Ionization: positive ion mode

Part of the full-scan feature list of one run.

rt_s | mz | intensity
975 | 684.604 | 1.2e2
975 | 652.671 | 1.1e2
975 | 473.380 | 1.0e2
975 | 658.639 | 9.4e1
975 | 514.438 | 8.8e1
975 | 651.657 | 7.6e1
975 | 710.630 | 6.9e1
975 | 355.300 | 6.7e1
975 | 692.708 | 6.3e1
975 | 511.389 | 5.8e1
975 | 458.367 | 5.7e1
975 | 352.310 | 5.4e1
975 | 217.113 | 5.1e1
975 | 387.272 | 4.2e1
976 | 371.106 | 1.8e2
976 | 463.399 | 1.5e2
976 | 498.402 | 1.4e2
976 | 598.535 | 1.4e2
976 | 631.204 | 1.3e2
976 | 474.398 | 9.5e1
976 | 641.547 | 9.3e1
976 | 661.637 | 8.3e1
976 | 513.526 | 7.2e1
976 | 603.559 | 1.4e2
976 | 484.485 | 1.1e2
976 | 501.414 | 1.0e2
976 | 366.322 | 1.0e2
976 | 425.383 | 9.5e1
976 | 666.690 | 9.3e1
976 | 336.316 | 8.1e1
976 | 469.452 | 7.0e1
976 | 716.694 | 5.9e1
976 | 141.001 | 5.6e1
977 | 616.469 | 9.3e1
977 | 499.507 | 7.5e1
978 | 677.257 | 4.8e1
978 | 740.296 | 4.7e1
978 | 608.535 | 1.6e2
978 | 687.272 | 1.1e2
978 | 684.282 | 6.2e1
978 | 584.611 | 5.6e1
978 | 1053.649 | 5.6e1
978 | 1111.722 | 5.6e1
978 | 1109.696 | 5.5e1
978 | 598.639 | 5.4e1
978 | 985.585 | 4.1e1
979 | 1228.550 | 1.7e2
979 | 605.284 | 1.3e2
979 | 678.296 | 1.3e2
979 | 1227.544 | 1.3e2
979 | 1251.530 | 1.0e2
979 | 710.302 | 8.5e1
979 | 664.313 | 7.5e1
979 | 1244.551 | 7.3e1
979 | 683.279 | 7.1e1
979 | 698.315 | 7.0e1
979 | 721.277 | 6.6e1
979 | 707.292 | 6.2e1
979 | 1097.699 | 6.1e1
979 | 1069.663 | 6.1e1
979 | 1081.680 | 5.7e1
979 | 1842.843 | 5.7e1
979 | 1095.683 | 5.4e1
979 | 1065.641 | 4.0e1
979 | 1277.544 | 1.5e2
979 | 605.278 | 1.4e2
979 | 712.298 | 1.1e2
979 | 637.274 | 1.1e2
979 | 1295.561 | 1.0e2
979 | 685.285 | 1.0e2
979 | 651.290 | 9.8e1
979 | 646.302 | 9.4e1
979 | 696.306 | 8.8e1
979 | 703.280 | 8.1e1
979 | 1293.542 | 7.7e1
979 | 1311.559 | 7.5e1
979 | 964.712 | 7.1e1
979 | 668.271 | 6.4e1
979 | 1270.517 | 6.0e1
979 | 1085.699 | 5.9e1
979 | 1055.660 | 5.6e1
979 | 665.329 | 5.6e1
979 | 653.268 | 5.6e1
979 | 1137.733 | 5.5e1
979 | 1141.769 | 5.3e1
979 | 1121.715 | 4.7e1
980 | 705.285 | 1.5e2
980 | 610.061 | 1.1e2
980 | 654.273 | 8.4e1
980 | 680.312 | 7.9e1
980 | 661.235 | 6.6e1
980 | 1069.685 | 6.6e1
980 | 274.139 | 5.8e1
980 | 1041.643 | 4.8e1
980 | 609.859 | 9.1e1
980 | 597.611 | 8.0e1
981 | 920.694 | 1.4e2
981 | 611.293 | 1.2e2
981 | 611.557 | 9.3e1
981 | 493.453 | 9.0e1
981 | 139.993 | 5.7e1
981 | 598.526 | 1.4e2
981 | 519.471 | 1.1e2
981 | 736.513 | 9.4e1
981 | 702.696 | 5.9e1
982 | 593.578 | 1.8e2
982 | 676.670 | 1.3e2
982 | 335.281 | 1.3e2
982 | 555.574 | 9.0e1
982 | 422.376 | 6.9e1
982 | 997.610 | 6.2e1
982 | 860.498 | 1.6e2
982 | 940.590 | 1.5e2
982 | 619.589 | 1.3e2
982 | 561.519 | 1.2e2
982 | 970.607 | 1.2e2
982 | 491.425 | 1.2e2
982 | 854.485 | 1.1e2
982 | 511.505 | 1.1e2
982 | 894.506 | 1.0e2
982 | 905.486 | 9.9e1
982 | 453.413 | 9.6e1
982 | 1009.615 | 5.1e1
983 | 642.588 | 1.3e2
983 | 465.418 | 1.3e2
983 | 820.467 | 1.0e2
983 | 674.661 | 1.0e2
983 | 495.472 | 1.0e2
983 | 710.627 | 7.5e1
983 | 700.668 | 7.4e1
983 | 541.559 | 7.4e1
983 | 409.357 | 6.4e1
983 | 659.626 | 5.9e1
983 | 575.436 | 5.6e1
983 | 368.314 | 5.5e1
983 | 942.604 | 5.1e1
983 | 509.481 | 1.6e2
983 | 553.544 | 1.5e2
983 | 619.599 | 1.3e2
983 | 380.328 | 9.7e1
983 | 596.508 | 8.4e1
983 | 394.347 | 7.6e1
983 | 597.619 | 7.5e1
983 | 747.538 | 7.1e1
983 | 486.400 | 7.1e1
983 | 442.431 | 4.4e1
984 | 573.483 | 1.8e2
984 | 605.579 | 1.8e2
984 | 503.423 | 1.5e2
984 | 664.665 | 1.4e2
984 | 544.479 | 1.4e2
984 | 881.611 | 1.1e2
984 | 647.615 | 9.5e1
984 | 484.492 | 8.7e1
984 | 702.682 | 8.1e1
984 | 846.654 | 6.9e1
984 | 363.293 | 6.9e1
984 | 644.489 | 6.1e1
984 | 412.385 | 5.4e1
984 | 556.470 | 1.6e2
984 | 441.365 | 1.6e2
984 | 660.633 | 1.6e2
984 | 423.357 | 1.5e2
984 | 837.588 | 1.5e2
984 | 624.642 | 1.4e2
984 | 367.314 | 1.0e2
984 | 658.625 | 1.0e2
984 | 462.400 | 9.7e1
984 | 692.695 | 8.8e1
984 | 393.318 | 7.9e1
984 | 882.632 | 6.2e1
984 | 355.301 | 6.1e1
984 | 365.295 | 6.0e1
984 | 718.717 | 5.7e1
984 | 336.307 | 5.5e1
984 | 444.351 | 4.9e1
984 | 431.344 | 4.7e1
985 | 558.500 | 1.6e2
985 | 438.392 | 1.6e2
985 | 656.580 | 1.6e2
985 | 607.596 | 1.5e2
985 | 545.472 | 1.5e2
985 | 621.604 | 1.4e2
985 | 624.635 | 1.3e2
985 | 517.448 | 1.2e2
985 | 497.481 | 1.2e2
985 | 377.303 | 1.1e2
985 | 569.583 | 1.0e2
985 | 655.573 | 1.0e2
985 | 470.466 | 9.2e1
985 | 611.519 | 7.8e1
985 | 686.656 | 7.8e1
985 | 446.357 | 6.8e1
985 | 427.398 | 6.0e1
985 | 149.028 | 4.2e1
985 | 650.654 | 1.7e2
985 | 452.413 | 1.4e2
985 | 493.444 | 1.4e2
985 | 455.402 | 1.3e2
985 | 516.453 | 1.2e2
